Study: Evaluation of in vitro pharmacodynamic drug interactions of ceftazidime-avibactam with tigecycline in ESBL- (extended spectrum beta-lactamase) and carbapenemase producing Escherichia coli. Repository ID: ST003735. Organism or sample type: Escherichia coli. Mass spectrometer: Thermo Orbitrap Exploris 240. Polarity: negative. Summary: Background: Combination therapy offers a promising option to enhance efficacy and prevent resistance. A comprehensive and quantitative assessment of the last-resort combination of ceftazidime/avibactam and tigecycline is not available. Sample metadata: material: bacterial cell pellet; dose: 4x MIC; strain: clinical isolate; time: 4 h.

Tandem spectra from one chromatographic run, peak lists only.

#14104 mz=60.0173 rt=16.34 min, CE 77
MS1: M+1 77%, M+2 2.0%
      M/Z  Relative
  60.0173       999
  59.0141         5

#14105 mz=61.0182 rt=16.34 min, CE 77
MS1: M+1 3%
      M/Z  Relative
  61.0182       999
  60.9932         7

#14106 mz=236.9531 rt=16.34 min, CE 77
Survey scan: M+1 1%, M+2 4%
      M/Z  Relative
 177.9042        31
 162.9163        39
 116.9287       999
 100.9339        39
  99.9261       279
  76.9702        32

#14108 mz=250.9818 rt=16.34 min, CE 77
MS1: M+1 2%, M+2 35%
      M/Z  Relative
 138.7975       913
  63.7893       812
  59.6386       999

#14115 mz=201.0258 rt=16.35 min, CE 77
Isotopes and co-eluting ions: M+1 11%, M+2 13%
      M/Z  Relative
 201.0247        71
 162.0992        60
 157.0382        70
  59.0140       999
  48.0158        50

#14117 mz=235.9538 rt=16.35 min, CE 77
      M/Z  Relative
 179.2572       414
 143.7093       420
 108.6486       445
  61.9884       493
  59.0141       999

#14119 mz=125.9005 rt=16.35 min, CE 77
      M/Z  Relative
 125.9001       999
  85.2933        34

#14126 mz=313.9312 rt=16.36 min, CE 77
      M/Z  Relative
 280.3467        96
 210.7677        96
 176.7476       102
  78.2730        91
  61.9885       999

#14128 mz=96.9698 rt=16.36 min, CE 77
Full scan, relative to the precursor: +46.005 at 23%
      M/Z  Relative
  96.9699       409
  86.0000       100
  79.9576       160
  78.9655       140
  78.9593       999
  78.9534       126

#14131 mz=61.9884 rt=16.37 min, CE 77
      M/Z  Relative
  61.9885       999
  45.9935        65

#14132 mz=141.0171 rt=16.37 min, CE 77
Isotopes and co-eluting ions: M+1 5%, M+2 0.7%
      M/Z  Relative
  59.0140       999

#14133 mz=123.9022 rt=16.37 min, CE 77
      M/Z  Relative
 123.9023       999
  94.0302        43
  75.0631        21

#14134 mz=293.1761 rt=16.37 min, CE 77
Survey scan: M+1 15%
      M/Z  Relative
 274.8827       474
 236.1054       760
 221.1550       999
 220.1478       464

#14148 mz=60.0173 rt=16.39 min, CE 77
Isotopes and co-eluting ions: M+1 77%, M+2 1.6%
      M/Z  Relative
  60.0173       999

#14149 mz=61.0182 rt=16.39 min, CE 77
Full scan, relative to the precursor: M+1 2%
      M/Z  Relative
  61.0182       999
  60.9933        13

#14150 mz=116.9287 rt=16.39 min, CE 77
      M/Z  Relative
 116.9287       999
  99.9259       268
  73.0296        36

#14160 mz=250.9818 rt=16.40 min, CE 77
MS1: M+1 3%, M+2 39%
      M/Z  Relative
 196.9952       999
 130.3961       784
 101.1291       794
  98.6120       808
  87.6865       721
  66.0877       743
  62.6723       769

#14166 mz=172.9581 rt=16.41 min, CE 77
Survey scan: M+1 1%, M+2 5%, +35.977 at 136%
      M/Z  Relative
 172.9583        89
 154.9477       999
  76.9702       271

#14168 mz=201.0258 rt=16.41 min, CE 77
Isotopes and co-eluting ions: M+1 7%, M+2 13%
      M/Z  Relative
 201.0257        80
 165.8475        44
 157.0364        59
  59.0139       999

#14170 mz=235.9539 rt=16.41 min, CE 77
      M/Z  Relative
 174.0038       319
 152.9601       359
  59.0140       999

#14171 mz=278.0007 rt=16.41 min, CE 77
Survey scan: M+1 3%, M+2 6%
      M/Z  Relative
 148.3323       543
 140.2579       497
 109.1198       471
  98.7971       532
  95.1829       444
  79.6339       438
  61.9885       999

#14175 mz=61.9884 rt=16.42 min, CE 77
      M/Z  Relative
  61.9885       999
  45.9936        73

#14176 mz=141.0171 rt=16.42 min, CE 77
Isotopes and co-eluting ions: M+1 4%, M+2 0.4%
      M/Z  Relative
  59.0140       999

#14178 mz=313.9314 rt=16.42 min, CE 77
      M/Z  Relative
 251.2538        83
 246.8570        81
 136.5410        77
 110.6264        82
 101.5921        77
  61.9885       999

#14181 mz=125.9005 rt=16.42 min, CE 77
      M/Z  Relative
 125.9001       999
 122.2397        31
 107.8795        33
  84.2749        32
  75.8140        31

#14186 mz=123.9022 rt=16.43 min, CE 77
      M/Z  Relative
 123.9024       999
  94.0295        49
  42.9222        31

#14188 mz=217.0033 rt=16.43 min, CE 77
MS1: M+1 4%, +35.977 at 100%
      M/Z  Relative
 217.0011       121
 202.9563        84
 174.9931       183
  80.9763        90
  59.0139       999

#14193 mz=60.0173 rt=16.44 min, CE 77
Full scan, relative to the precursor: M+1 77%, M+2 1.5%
      M/Z  Relative
  60.0173       999
  59.0140         5

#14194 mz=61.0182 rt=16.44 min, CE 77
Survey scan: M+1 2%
      M/Z  Relative
  61.0182       999
  60.9933         7

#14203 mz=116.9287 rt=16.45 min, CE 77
      M/Z  Relative
 116.9287       999
  99.9260       314
  73.0295        24
